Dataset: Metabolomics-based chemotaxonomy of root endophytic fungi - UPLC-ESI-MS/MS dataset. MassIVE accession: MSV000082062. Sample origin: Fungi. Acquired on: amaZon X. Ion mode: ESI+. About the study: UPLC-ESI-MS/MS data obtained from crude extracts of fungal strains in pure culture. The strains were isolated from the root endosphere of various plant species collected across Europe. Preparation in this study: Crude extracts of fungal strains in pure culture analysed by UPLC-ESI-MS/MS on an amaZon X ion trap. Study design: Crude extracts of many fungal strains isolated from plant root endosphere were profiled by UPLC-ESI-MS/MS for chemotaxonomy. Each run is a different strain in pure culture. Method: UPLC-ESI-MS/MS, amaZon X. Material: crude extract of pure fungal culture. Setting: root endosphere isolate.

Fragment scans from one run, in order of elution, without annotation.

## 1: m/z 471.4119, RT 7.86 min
453.213 / 100, 435.185 / 67, 454.220 / 27, 417.215 / 25, 452.256 / 21, 455.166 / 20, 436.239 / 17, 407.228 / 15, 437.191 / 15, 205.124 / 14, 357.185 / 14, 419.229 / 12, 189.085 / 11, 418.289 / 11

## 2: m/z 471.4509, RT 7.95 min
453.224 / 100, 435.235 / 43, 454.222 / 35, 455.253 / 34, 452.225 / 29, 357.144 / 22, 437.237 / 14, 436.205 / 13, 407.261 / 10, 417.203 / 8, 409.249 / 8, 189.147 / 7, 418.290 / 7, 425.286 / 6

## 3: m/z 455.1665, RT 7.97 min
437.229 / 100, 435.217 / 92, 417.222 / 37, 436.242 / 36, 419.262 / 33, 438.233 / 27, 407.210 / 17, 439.285 / 14, 363.206 / 13, 381.249 / 13, 421.233 / 11, 265.161 / 11, 391.205 / 10, 267.133 / 10

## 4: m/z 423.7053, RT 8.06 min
405.309 / 100, 407.242 / 78, 295.117 / 58, 243.129 / 56, 281.110 / 32, 351.173 / 32, 369.111 / 31, 267.128 / 31, 283.165 / 30, 404.159 / 27, 379.283 / 25, 223.000 / 24, 406.195 / 22, 353.196 / 20

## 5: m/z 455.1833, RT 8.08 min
437.225 / 100, 435.201 / 99, 436.194 / 60, 419.206 / 27, 409.265 / 23, 391.219 / 23, 438.237 / 20, 239.102 / 19, 417.178 / 18, 295.203 / 16, 267.158 / 13, 420.184 / 13, 385.108 / 12, 401.214 / 12

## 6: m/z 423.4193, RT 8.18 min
404.229 / 100, 405.206 / 36, 352.161 / 20, 334.160 / 15, 376.217 / 13, 386.253 / 13, 187.086 / 10, 403.238 / 9, 394.279 / 8, 244.170 / 8, 333.185 / 7, 351.237 / 7, 188.086 / 7, 406.236 / 7

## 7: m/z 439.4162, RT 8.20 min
421.246 / 100, 422.203 / 27, 261.183 / 26, 403.249 / 20, 393.262 / 10, 404.250 / 8, 217.155 / 7, 243.220 / 7, 351.166 / 6, 375.320 / 6, 262.170 / 5, 419.287 / 5

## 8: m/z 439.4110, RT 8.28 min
421.243 / 100, 219.104 / 78, 422.235 / 29, 207.130 / 25, 351.191 / 23, 245.171 / 17, 369.192 / 11, 339.221 / 10, 220.098 / 9, 187.212 / 9, 261.223 / 9, 403.247 / 9, 352.189 / 8, 175.124 / 7

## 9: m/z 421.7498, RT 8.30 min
403.230 / 100, 351.183 / 49, 259.161 / 30, 404.246 / 30, 333.137 / 29, 177.096 / 25, 293.119 / 23, 245.180 / 21, 189.128 / 18, 203.128 / 17, 405.243 / 16, 377.228 / 16, 227.172 / 14, 187.150 / 14

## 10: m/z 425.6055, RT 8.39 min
267.136 / 100, 265.165 / 46, 283.131 / 46, 407.275 / 40, 409.258 / 40, 389.258 / 28, 285.192 / 17, 235.178 / 17, 223.146 / 16, 225.127 / 13, 410.250 / 13, 237.150 / 12, 305.226 / 12, 207.194 / 11

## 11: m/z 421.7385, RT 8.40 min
403.217 / 100, 351.135 / 44, 404.242 / 41, 377.234 / 21, 187.090 / 18, 333.189 / 17, 405.187 / 17, 177.164 / 16, 385.289 / 16, 293.104 / 14, 402.243 / 14, 217.117 / 14, 203.105 / 14, 189.062 / 13

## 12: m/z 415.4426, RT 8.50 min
119.136 / 100, 295.067 / 32, 397.176 / 17, 133.127 / 17, 277.005 / 9, 127.081 / 8, 279.066 / 8, 398.171 / 7, 120.146 / 7, 247.036 / 5, 117.106 / 5, 145.022 / 5

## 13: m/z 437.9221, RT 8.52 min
421.238 / 100, 419.223 / 74, 303.054 / 69, 393.180 / 30, 403.180 / 20, 420.239 / 19, 283.204 / 17, 375.220 / 15, 219.102 / 14, 409.275 / 14, 267.121 / 12, 351.228 / 12, 261.077 / 11, 284.121 / 10

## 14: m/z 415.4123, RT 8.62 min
119.133 / 100, 295.090 / 38, 397.183 / 21, 133.139 / 19, 277.044 / 18, 127.052 / 12, 279.068 / 9, 396.238 / 9, 247.086 / 8, 151.048 / 5, 259.001 / 4

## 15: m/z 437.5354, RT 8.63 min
419.215 / 100, 420.265 / 29, 391.260 / 25, 421.217 / 23, 261.167 / 18, 393.247 / 16, 401.204 / 13, 303.108 / 12, 349.175 / 11, 409.221 / 11, 403.171 / 9, 418.294 / 8, 367.165 / 8, 173.105 / 7

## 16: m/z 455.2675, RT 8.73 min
437.215 / 100, 419.241 / 51, 438.202 / 32, 435.250 / 15, 409.268 / 14, 420.233 / 13, 391.267 / 13, 401.216 / 12, 343.304 / 11, 373.251 / 8, 240.227 / 8, 219.165 / 6, 349.194 / 5, 321.179 / 5

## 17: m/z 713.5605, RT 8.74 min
481.276 / 100, 483.235 / 50, 482.292 / 47, 465.273 / 30, 467.241 / 28, 497.207 / 16, 479.245 / 14, 499.215 / 13, 609.291 / 12, 451.216 / 11, 484.251 / 10, 480.257 / 9, 466.172 / 8, 468.165 / 8

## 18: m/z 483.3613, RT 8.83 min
403.256 / 100, 305.081 / 81, 413.135 / 78, 465.242 / 64, 333.156 / 43, 395.235 / 40, 163.146 / 38, 404.265 / 33, 414.132 / 28, 412.151 / 26, 464.228 / 24, 421.272 / 21, 334.077 / 19, 304.051 / 19

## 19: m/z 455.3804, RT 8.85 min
437.241 / 100, 438.264 / 31, 419.267 / 29, 436.240 / 14, 409.265 / 13, 439.279 / 13, 420.222 / 10, 401.201 / 8, 261.122 / 8, 313.176 / 7, 177.116 / 6, 219.187 / 6, 349.137 / 5, 373.238 / 5

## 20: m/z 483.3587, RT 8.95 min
403.237 / 100, 465.232 / 92, 305.074 / 89, 413.179 / 77, 333.146 / 37, 464.210 / 34, 163.193 / 32, 412.189 / 26, 466.240 / 24, 404.198 / 24, 395.137 / 23, 306.107 / 19, 304.063 / 19, 467.260 / 18

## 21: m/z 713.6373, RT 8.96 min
481.300 / 100, 483.268 / 93, 467.257 / 52, 465.293 / 51, 482.269 / 42, 484.259 / 25, 609.281 / 16, 451.286 / 16, 466.297 / 16, 468.280 / 13, 611.302 / 12, 284.138 / 9, 409.258 / 8, 423.245 / 6

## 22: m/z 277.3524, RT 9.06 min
259.184 / 100, 241.157 / 86, 217.186 / 54, 207.127 / 53, 231.152 / 24, 221.102 / 21, 171.133 / 20, 149.154 / 20, 175.174 / 17, 260.135 / 16, 147.157 / 15, 189.140 / 15, 193.121 / 13, 135.149 / 12

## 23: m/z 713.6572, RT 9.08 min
481.233 / 100, 483.241 / 75, 482.260 / 50, 467.246 / 45, 465.288 / 29, 484.264 / 22, 468.237 / 12, 451.311 / 10, 466.275 / 10, 567.257 / 7, 611.268 / 7, 609.203 / 6, 479.231 / 5, 409.335 / 5

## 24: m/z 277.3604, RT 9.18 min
259.205 / 100, 241.189 / 69, 207.157 / 63, 149.181 / 31, 163.170 / 28, 217.135 / 27, 189.066 / 24, 135.133 / 22, 175.132 / 22, 121.108 / 20, 177.095 / 20, 221.144 / 19, 231.151 / 19, 161.175 / 19

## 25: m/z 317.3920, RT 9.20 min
298.312 / 100, 300.297 / 24, 299.192 / 19, 216.958 / 14, 282.324 / 12, 181.147 / 10, 301.175 / 10, 272.234 / 10, 252.081 / 9, 273.711 / 9, 175.053 / 9, 213.084 / 9, 199.120 / 8, 247.053 / 8

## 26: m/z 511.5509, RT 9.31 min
389.256 / 100, 267.139 / 63, 319.150 / 54, 407.242 / 45, 265.143 / 43, 493.205 / 40, 495.210 / 34, 467.300 / 32, 390.191 / 29, 408.337 / 28, 320.185 / 26, 266.173 / 24, 211.159 / 22, 494.130 / 20

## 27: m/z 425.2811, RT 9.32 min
407.266 / 100, 405.221 / 29, 408.239 / 24, 406.275 / 23, 379.285 / 20, 389.221 / 20, 267.144 / 17, 181.159 / 15, 137.171 / 14, 243.174 / 10, 265.109 / 10, 225.104 / 9, 285.090 / 9, 283.158 / 9

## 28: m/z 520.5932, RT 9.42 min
184.075 / 100, 502.255 / 86, 503.336 / 20, 184.999 / 6

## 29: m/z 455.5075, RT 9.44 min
437.210 / 100, 419.255 / 58, 439.244 / 40, 436.233 / 32, 438.267 / 29, 421.293 / 26, 420.181 / 21, 205.209 / 11, 313.237 / 11, 331.159 / 9, 161.116 / 8, 401.190 / 8, 261.130 / 8, 295.222 / 8

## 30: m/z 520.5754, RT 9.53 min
184.064 / 100, 502.290 / 82, 503.247 / 24, 185.090 / 5
